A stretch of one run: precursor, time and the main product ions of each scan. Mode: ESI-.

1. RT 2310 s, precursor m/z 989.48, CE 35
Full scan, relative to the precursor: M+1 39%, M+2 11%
weak, ≤ 20 %: 443.341	640.346	684.394	728.512	795.518	813.550	839.496	856.566	857.564	883.492	884.442	901.550	909.474	910.536	953.608	954.514	967.529. strong, > 20 %: 927.473	928.457	945.556	971.488	972.472.

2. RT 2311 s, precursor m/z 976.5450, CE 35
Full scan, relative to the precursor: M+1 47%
weak, ≤ 20 %: 778.532	847.575	848.652	928.636	929.624. strong, > 20 %: 946.660	947.683	958.611	959.679.

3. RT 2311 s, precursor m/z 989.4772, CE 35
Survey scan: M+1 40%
weak, ≤ 20 %: 640.438	684.438	728.434	813.467	830.569	839.541	857.540	874.482	883.551	884.590	901.578	909.460	910.474	953.475	954.434. strong, > 20 %: 927.472	928.548	945.515	971.457	972.542.

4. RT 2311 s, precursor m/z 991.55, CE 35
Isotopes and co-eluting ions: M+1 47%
weak, ≤ 20 %: 624.596	637.524	729.494	752.596	815.628	858.515	859.499	911.474	928.520	929.508	930.602	945.686	947.649	954.599	955.526	974.585. strong, > 20 %: 509.414	650.432	876.592	946.533	972.483	973.539.

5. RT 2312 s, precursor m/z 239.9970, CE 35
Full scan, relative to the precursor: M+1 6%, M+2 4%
strong, > 20 %: 159.950.

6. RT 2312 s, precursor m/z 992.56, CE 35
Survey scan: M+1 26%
weak, ≤ 20 %: 510.516	606.377	624.463	625.458	637.577	651.488	752.532	858.489	859.636	929.520	930.471	947.534	948.485	956.547	975.584. strong, > 20 %: 509.449	650.459	876.584	877.586	973.550	974.518.

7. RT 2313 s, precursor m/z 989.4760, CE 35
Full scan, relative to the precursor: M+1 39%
weak, ≤ 20 %: 640.409	684.387	728.455	812.703	813.526	839.397	856.785	857.540	874.584	883.423	884.547	901.470	909.458	910.443	953.467	954.533. strong, > 20 %: 927.488	928.471	945.504	971.457	972.436.

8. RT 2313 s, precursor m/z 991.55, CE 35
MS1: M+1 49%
weak, ≤ 20 %: 509.442	624.498	637.615	650.444	685.563	729.490	752.542	858.548	911.463	928.459	929.483	930.455	945.892	947.539	954.419	955.393	956.567	974.558. strong, > 20 %: 876.558	946.552	972.462	973.529.

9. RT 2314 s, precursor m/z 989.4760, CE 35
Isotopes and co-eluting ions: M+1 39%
weak, ≤ 20 %: 684.399	728.403	729.419	839.517	857.508	874.484	883.518	884.513	901.466	909.490	910.497	929.530	953.460	954.459	955.544. strong, > 20 %: 927.474	928.469	945.478	946.500	971.457	972.504	973.559.

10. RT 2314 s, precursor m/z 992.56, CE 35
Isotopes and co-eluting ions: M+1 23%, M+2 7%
weak, ≤ 20 %: 510.538	606.399	625.603	637.565	651.544	752.676	815.499	858.609	859.543	929.562	930.489	948.628	956.535	975.575. strong, > 20 %: 509.468	624.528	650.543	876.604	877.623	947.418	973.555	974.552.

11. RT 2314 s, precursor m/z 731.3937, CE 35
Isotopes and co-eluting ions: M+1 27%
weak, ≤ 20 %: 495.361	525.502	555.405	623.465	653.523	671.540	683.529. strong, > 20 %: 701.488	713.432.

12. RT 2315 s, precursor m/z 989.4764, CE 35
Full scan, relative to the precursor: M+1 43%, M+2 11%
weak, ≤ 20 %: 684.358	728.375	729.453	813.346	839.487	857.457	883.578	884.496	901.490	909.456	910.472	929.559	953.515	954.452	955.543. strong, > 20 %: 927.495	928.511	945.472	946.520	971.502	972.497	973.532.

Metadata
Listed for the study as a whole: food metagenome, blank sample
Instrument: LTQ-FT (Thermo Fisher Scientific)
This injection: organism: food metagenome; food: Yogurt
Study: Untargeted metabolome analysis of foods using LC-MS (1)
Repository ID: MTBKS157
